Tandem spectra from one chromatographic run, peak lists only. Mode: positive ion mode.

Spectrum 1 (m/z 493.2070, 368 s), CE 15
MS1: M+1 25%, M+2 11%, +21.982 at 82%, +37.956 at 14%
164.062/84
165.070/51
180.081/782
181.088/641
182.093/90
190.066/103
191.073/227
192.080/108
193.089/106
206.060/60
208.076/898
209.080/265
219.068/726
220.073/262
269.991/71
271.989/179
272.974/45
288.002/443
289.004/148
290.000/999
291.004/146
297.986/211
298.989/69
299.984/649
300.987/73
301.999/91
315.996/127
317.995/226

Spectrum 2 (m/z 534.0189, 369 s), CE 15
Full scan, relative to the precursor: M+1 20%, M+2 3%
219.068/42
299.982/31
339.976/118
340.983/26
355.989/53
356.991/67
357.988/999
358.990/193
516.009/51
534.018/471

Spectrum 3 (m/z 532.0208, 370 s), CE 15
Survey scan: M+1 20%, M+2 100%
163.000/25
191.073/22
199.023/105
217.031/32
219.069/48
299.985/30
337.980/65
338.985/20
339.977/118
340.984/22
355.172/65
355.989/999
356.993/152
357.987/985
358.990/125
375.050/28
375.057/30
514.012/35
516.008/40
532.021/564

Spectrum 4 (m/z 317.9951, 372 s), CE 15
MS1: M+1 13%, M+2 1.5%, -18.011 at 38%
151.055/61
152.062/74
153.070/82
163.055/71
164.062/183
165.068/52
178.066/142
179.072/45
180.081/999
181.087/462
182.092/71
190.066/215
191.072/195
192.076/55
206.061/120
207.065/68
208.076/627
209.079/119
209.084/41
219.068/218
220.072/77
244.978/36
259.991/32
271.989/64
272.975/29
289.999/360
291.004/49
299.982/35

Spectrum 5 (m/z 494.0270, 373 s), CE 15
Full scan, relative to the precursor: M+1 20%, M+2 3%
109.983/44
178.011/45
180.080/285
181.083/134
181.089/234
182.090/71
191.075/61
192.081/62
193.091/48
208.075/608
209.081/175
219.068/394
220.073/184
267.121/199
271.989/121
289.006/64
290.000/999
291.003/211
298.989/58
299.984/630
300.985/75
300.993/68
301.997/97
317.995/356
319.222/44
321.168/51
347.080/58
494.024/48

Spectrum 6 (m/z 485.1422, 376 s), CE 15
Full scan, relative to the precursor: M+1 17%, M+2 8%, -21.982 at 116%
105.071/8
132.987/12
177.049/42
182.085/11
198.966/141
200.962/14
224.947/17
242.954/47
243.956/10
289.101/14
290.110/10
309.203/16
310.142/203
311.148/26
311.186/8
313.034/238
315.031/19
327.079/10
327.088/24
339.009/18
353.066/8
357.022/121
358.025/19
359.015/13
359.027/17
371.075/45
467.133/8
485.142/999

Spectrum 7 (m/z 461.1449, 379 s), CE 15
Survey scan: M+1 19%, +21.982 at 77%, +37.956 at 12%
105.071/28
109.101/45
117.072/26
123.043/36
127.111/60
137.060/64
151.038/28
203.067/43
203.073/22
221.105/52
237.074/63
249.110/999
250.114/151
253.195/20
288.160/330
289.164/21

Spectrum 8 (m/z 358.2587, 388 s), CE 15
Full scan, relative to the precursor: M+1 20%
105.073/217
109.101/166
119.087/194
131.084/126
133.105/176
137.132/273
144.044/122
156.974/122
157.095/197
161.060/148
161.139/122
169.102/129
182.945/245
184.936/198
185.137/126
189.151/154
216.047/135
219.100/145
242.188/129
255.090/135
255.173/157
257.047/151
286.051/138
329.065/214
341.137/129
341.188/154
344.160/141
358.261/999

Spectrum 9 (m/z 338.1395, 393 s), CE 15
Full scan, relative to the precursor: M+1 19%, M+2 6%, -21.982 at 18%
105.071/999
106.074/821
109.103/402
112.991/444
120.090/453
121.984/419
123.082/398
125.081/411
129.064/377
131.085/754
134.071/453
137.060/562
142.078/326
148.121/746
148.992/369
161.131/327
169.100/360
175.111/629
183.117/897
219.115/411
220.102/386
228.182/545
231.132/411
266.057/318
279.206/360
283.167/327
298.160/411
321.169/369

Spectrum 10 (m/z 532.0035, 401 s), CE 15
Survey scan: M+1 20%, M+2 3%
110.976/238
111.013/52
157.106/28
165.056/27
167.074/42
174.938/199
183.069/223
185.086/96
192.948/263
239.095/30
255.093/45
265.073/42
283.083/174
283.089/113
303.055/44
321.068/110
355.192/33
355.239/26
355.282/44
357.194/27
357.201/52
359.150/27
359.214/27
365.058/66
411.206/118
493.178/999
494.173/59
494.183/127

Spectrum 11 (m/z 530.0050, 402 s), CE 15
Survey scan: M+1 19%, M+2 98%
110.978/94
111.012/164
145.099/138
158.087/100
183.069/812
184.073/104
185.087/95
192.949/269
228.185/126
283.084/279
309.259/108
310.260/146
321.069/199
338.258/104
353.229/999
353.270/139
354.230/167
355.248/93
355.277/140
355.977/223
356.269/124
357.202/230
357.239/100
363.892/99
409.192/166
491.160/850
493.165/104
493.182/400

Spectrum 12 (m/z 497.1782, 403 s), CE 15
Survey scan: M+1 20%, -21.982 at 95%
165.054/6
189.087/30
191.100/7
198.965/210
200.959/7
224.944/16
242.955/108
287.087/27
309.075/8
321.202/5
321.238/12
321.243/7
322.243/7
323.219/7
327.085/222
328.085/33
329.077/10
353.062/17
369.057/83
370.064/6
371.073/134
372.076/23
372.084/7
373.067/6
373.078/7
497.178/999

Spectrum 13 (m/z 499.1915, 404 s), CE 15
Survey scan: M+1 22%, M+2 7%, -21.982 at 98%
119.052/91
191.061/100
198.966/545
200.958/160
200.963/222
200.974/120
220.180/90
242.949/90
243.960/104
272.207/105
323.184/337
323.210/114
323.219/443
323.258/181
324.222/174
325.171/96
325.228/139
326.073/202
327.068/170
327.086/176
328.084/274
370.059/98
371.052/121
371.073/499
372.077/136
373.070/216
451.902/135
499.194/999

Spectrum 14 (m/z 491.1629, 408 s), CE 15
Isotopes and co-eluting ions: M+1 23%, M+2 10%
111.014/21
116.991/21
121.104/22
126.948/29
161.037/40
183.071/63
184.071/20
189.085/107
198.965/736
217.033/30
224.943/36
242.954/244
252.925/26
265.104/42
269.077/30
273.123/23
281.070/36
287.084/37
287.093/21
316.193/47
317.195/23
318.209/21
325.069/999
364.042/25
369.058/861
419.981/24
455.179/21

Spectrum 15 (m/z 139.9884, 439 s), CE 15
100.959/999

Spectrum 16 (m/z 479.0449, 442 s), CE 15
116.052/325
121.103/387
149.134/448
155.070/369
156.944/316
165.062/439
166.085/290
184.946/520
186.057/554
190.171/299
197.036/387
199.021/571
230.064/694
235.029/395
257.191/413
303.228/906
303.234/693
304.230/430
305.173/641
305.210/825
305.215/422
305.237/349
305.243/516
305.250/999
324.978/299
337.187/343
429.201/430
439.920/439

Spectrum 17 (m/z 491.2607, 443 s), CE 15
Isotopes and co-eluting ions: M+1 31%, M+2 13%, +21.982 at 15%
105.073/323
156.947/214
173.134/195
174.020/497
182.945/252
184.939/152
184.951/214
185.134/157
199.021/575
201.164/157
213.022/257
236.843/185
265.142/314
291.240/233
292.089/147
304.030/152
315.197/195
315.228/258
315.236/160
317.204/461
317.213/365
317.248/314
319.219/404
319.226/999
329.976/561
331.970/152
359.254/176
411.813/171

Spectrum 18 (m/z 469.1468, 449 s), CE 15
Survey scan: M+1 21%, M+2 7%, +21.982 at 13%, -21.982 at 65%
131.938/18
132.989/37
160.984/20
163.970/18
174.017/23
177.051/76
198.965/344
199.970/42
242.954/34
273.103/25
292.227/20
293.203/54
293.211/72
293.241/54
295.222/18
296.122/18
313.034/530
314.033/58
315.023/17
355.078/43
357.022/247
358.028/36
359.020/32
369.130/18
393.225/20
423.107/17
451.269/19
469.148/999

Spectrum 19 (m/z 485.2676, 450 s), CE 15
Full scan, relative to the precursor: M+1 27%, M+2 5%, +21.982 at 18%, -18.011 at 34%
102.091/571
119.052/482
122.105/464
129.069/553
135.115/589
141.017/696
148.007/339
149.135/500
154.949/428
176.968/482
185.051/410
209.065/428
211.040/428
273.223/357
287.279/375
293.099/428
293.297/375
308.194/571
309.235/518
310.204/999
311.256/571
349.101/392
379.213/464
409.020/696
441.123/500
441.834/464
442.134/767
449.267/606

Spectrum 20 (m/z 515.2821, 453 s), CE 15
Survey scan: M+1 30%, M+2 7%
132.989/20
133.084/35
328.177/37
339.250/999
339.289/22
340.238/47
340.246/39
340.256/85
341.205/89
341.217/23
341.254/22
343.227/70
384.299/26
406.310/34
437.909/24
471.782/36
515.275/46
515.286/68

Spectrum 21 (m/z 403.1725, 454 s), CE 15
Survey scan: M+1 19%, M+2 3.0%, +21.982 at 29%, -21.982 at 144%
106.079/254
119.087/628
143.087/411
147.118/621
163.077/189
167.014/178
167.052/366
185.033/766
191.027/311
200.862/244
201.088/199
209.008/255
248.145/311
276.905/244
282.080/178
288.001/500
315.357/999
318.150/255
321.183/222
333.262/189
341.108/266
342.252/266
351.193/366
362.235/211
369.203/400
385.195/278
387.222/244
388.216/855

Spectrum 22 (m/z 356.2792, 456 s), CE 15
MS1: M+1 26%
101.033/173
113.023/105
115.054/205
119.095/108
130.172/111
131.087/102
131.154/99
135.115/135
143.992/126
144.087/99
144.108/105
151.909/105
177.163/143
195.179/118
224.855/170
261.181/126
265.877/102
270.291/135
280.146/120
297.207/279
305.861/167
309.909/108
310.066/105
310.688/94
320.897/108
322.685/96
351.039/96
356.277/999

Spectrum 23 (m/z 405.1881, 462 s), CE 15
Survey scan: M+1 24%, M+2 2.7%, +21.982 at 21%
103.042/434
104.045/548
152.060/348
165.072/463
175.116/359
177.197/565
179.996/434
182.995/594
186.104/478
197.014/434
202.079/478
216.053/362
218.047/420
234.076/854
250.176/622
257.114/376
283.043/391
293.096/391
303.981/449
335.201/405
349.159/391
359.186/565
365.165/565
368.318/376
369.198/449
387.215/753
388.225/434
390.225/999

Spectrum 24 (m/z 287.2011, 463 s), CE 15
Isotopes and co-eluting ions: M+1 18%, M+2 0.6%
100.075/555
105.071/514
120.088/833
132.044/629
133.100/460
136.991/666
138.984/389
143.049/703
144.094/610
145.005/370
145.065/518
149.030/573
152.062/407
153.055/444
156.088/592
170.098/722
180.080/758
189.092/684
190.952/629
201.054/999
208.077/351
209.088/493
215.110/481
258.138/518
263.237/370
268.257/434
268.267/472
271.130/648

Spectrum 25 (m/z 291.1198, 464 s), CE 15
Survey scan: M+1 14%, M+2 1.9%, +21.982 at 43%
101.853/441
122.100/604
131.070/441
132.046/395
133.909/534
134.108/813
143.147/813
155.081/349
156.927/558
164.937/558
168.967/349
173.011/441
173.094/558
173.134/999
178.069/349
180.093/511
181.088/581
187.150/765
189.008/627
197.018/581
199.026/604
203.101/604
261.975/558
262.148/372
263.171/534
265.811/697
275.131/790
280.268/697

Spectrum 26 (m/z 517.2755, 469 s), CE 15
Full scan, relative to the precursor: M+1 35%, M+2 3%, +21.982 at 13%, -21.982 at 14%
275.096/21
325.075/31
325.750/34
341.204/26
341.245/999
342.246/207
342.292/25
383.049/22
437.932/34
452.140/23
483.503/41
517.275/172

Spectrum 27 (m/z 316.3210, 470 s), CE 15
105.071/407
106.088/698
119.086/302
122.107/680
123.893/699
129.069/641
137.092/340
145.152/435
154.950/491
157.101/283
161.062/435
168.954/283
177.060/340
198.835/416
199.110/264
204.893/453
219.835/378
235.065/907
239.142/453
244.082/416
253.141/661
275.789/605
279.060/397
286.253/586
296.257/416
301.985/510
316.320/999

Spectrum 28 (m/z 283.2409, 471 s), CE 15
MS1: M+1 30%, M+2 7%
104.062/777
104.964/721
109.076/776
115.962/749
119.076/444
123.082/527
124.993/749
134.096/583
135.043/999
137.130/444
158.107/805
159.115/611
161.131/845
161.136/598
161.189/583
175.003/638
175.061/721
186.870/583
186.980/527
191.086/472
208.924/527
218.050/527
224.143/833
231.156/555
239.145/611
241.055/472
270.090/860
283.241/916

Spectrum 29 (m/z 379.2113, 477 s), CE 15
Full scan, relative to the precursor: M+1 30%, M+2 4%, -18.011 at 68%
119.085/509
135.079/283
140.959/408
142.051/565
145.104/452
179.071/299
193.082/320
195.105/372
198.142/302
198.830/358
199.147/811
201.060/452
217.086/415
221.160/377
225.129/358
227.107/452
241.964/565
244.109/735
251.108/603
262.220/283
276.272/999
277.169/377
278.146/302
296.795/528
300.843/490
319.268/415
361.183/339
361.225/358

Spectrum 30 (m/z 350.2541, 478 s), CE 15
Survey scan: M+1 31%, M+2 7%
109.103/999
115.056/333
117.093/473
121.077/736
122.073/450
123.887/263
130.067/263
132.904/666
133.100/456
155.085/648
173.098/245
189.051/421
196.973/298
224.164/561
225.903/368
233.118/543
246.257/543
278.148/333
333.205/473

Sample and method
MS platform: Waters SYNAPT G2-S
